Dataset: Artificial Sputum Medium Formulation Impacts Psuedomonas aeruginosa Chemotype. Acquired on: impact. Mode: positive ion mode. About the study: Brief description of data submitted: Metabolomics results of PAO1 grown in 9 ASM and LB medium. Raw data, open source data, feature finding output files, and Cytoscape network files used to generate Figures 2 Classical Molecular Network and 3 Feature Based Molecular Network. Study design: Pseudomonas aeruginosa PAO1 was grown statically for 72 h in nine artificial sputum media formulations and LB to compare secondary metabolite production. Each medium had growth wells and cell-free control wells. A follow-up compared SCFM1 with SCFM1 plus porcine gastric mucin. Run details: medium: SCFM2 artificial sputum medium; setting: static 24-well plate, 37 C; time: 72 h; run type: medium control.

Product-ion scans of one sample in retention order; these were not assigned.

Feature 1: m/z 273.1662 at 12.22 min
                   MZ    Relative intensity
               77.038                    49
              125.089                    56
              144.993                    49
              146.987                    49
              232.063                   122
              273.166                   999

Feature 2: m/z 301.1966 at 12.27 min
                   MZ    Relative intensity
              115.075                    44
              187.140                    42
              200.031                    47
              217.098                    48
              236.129                    45
              245.089                    44
              255.154                   101
              259.123                    45
              299.182                    46
              301.195                   999

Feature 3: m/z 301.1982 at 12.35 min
                   MZ    Relative intensity
              159.118                    43
              240.231                   111
              243.118                    45
              255.155                    59
              301.198                   999

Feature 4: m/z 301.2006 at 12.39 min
                   MZ    Relative intensity
              128.108                    48
              133.068                    97
              144.138                    52
              157.082                    86
              169.081                    45
              212.238                    46
              231.103                    45
              243.118                    52
              245.047                    57
              245.121                    48
              272.196                    57
              301.201                   999

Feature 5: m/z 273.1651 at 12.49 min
                   MZ    Relative intensity
              144.991                    60
              159.070                    54
              214.993                    60
              217.120                    71
              232.060                   398
              273.165                   999

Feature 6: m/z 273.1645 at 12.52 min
                   MZ    Relative intensity
              100.076                    42
              107.966                    38
              110.105                    44
              132.985                    52
              144.991                   169
              173.997                    41
              232.059                   999
              233.079                    44
              234.055                    48
              271.150                    45
              273.165                   649

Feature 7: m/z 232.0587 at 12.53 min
                   MZ    Relative intensity
              100.076                    57
              126.092                    44
              128.105                    51
              144.990                   356
              149.074                    53
              190.104                   135
              191.104                    69
              232.058                   999

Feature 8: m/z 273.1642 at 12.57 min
                   MZ    Relative intensity
              128.071                    51
              140.973                    36
              144.992                   194
              164.123                    36
              231.052                    43
              232.059                   999
              233.063                   192
              234.057                    84
              273.165                   501

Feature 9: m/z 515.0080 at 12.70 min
                   MZ    Relative intensity
              104.992                   544
              186.994                   999
              187.998                    49
              268.997                   508
              270.003                    36

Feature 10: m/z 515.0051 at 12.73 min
                   MZ    Relative intensity
              104.992                   531
              186.993                   999
              187.997                    46
              268.996                   484
              270.001                    47

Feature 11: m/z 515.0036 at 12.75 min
                   MZ    Relative intensity
              104.991                   675
              186.993                   999
              187.998                    41
              268.996                   464
              270.000                    41

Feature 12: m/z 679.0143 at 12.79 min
                   MZ    Relative intensity
              104.993                   155
              186.995                   576
              187.997                    36
              210.048                    21
              228.985                    21
              266.892                    20
              268.998                   999
              270.002                    82
              351.004                    60
              433.006                   141

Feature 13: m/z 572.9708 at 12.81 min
                   MZ    Relative intensity
              104.993                   409
              148.035                    78
              150.014                    36
              162.952                    80
              164.030                   195
              186.996                   999
              228.986                    76
              244.955                   517
              245.280                    33
              245.958                    68
              246.952                   135
              266.893                    42
              268.999                   783
              309.121                    39
              324.037                    31
              326.055                    44
              328.037                    51
              409.966                    38

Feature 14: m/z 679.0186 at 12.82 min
                   MZ    Relative intensity
              104.993                    99
              186.996                   381
              187.999                    40
              228.982                    23
              268.999                   999
              270.003                    95
              351.004                    71
              433.010                   149
              515.013                    37

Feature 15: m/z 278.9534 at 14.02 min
                   MZ    Relative intensity
               98.975                   999
              100.959                    96
              102.967                    92
              104.996                    97
              136.931                    87
              144.954                    96
              154.932                   112
              155.032                    86
              156.888                   126
              158.997                    71
              160.000                   104
              176.989                    99
              177.013                    66
              194.975                    95
              204.968                    66
              212.983                    61
              215.920                    62
              218.963                    64

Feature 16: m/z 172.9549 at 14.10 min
                   MZ    Relative intensity
               72.937                   119
               90.903                   999
               91.906                   137
               93.068                    68
               98.974                    61
              112.115                    66
              113.963                    64
              114.948                    81
              116.930                    61
              128.959                    59
              131.929                   408
              131.951                    58
              131.975                    59
              132.958                   178
              142.955                   367
              149.939                   172
              149.961                   161
              156.138                    66

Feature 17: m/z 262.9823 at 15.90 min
                   MZ    Relative intensity
               99.979                    59
              102.969                   122
              125.017                    77
              139.007                    70
              143.020                    95
              145.008                   999
              153.106                    62
              163.021                   257
              181.028                    80
              189.982                    59
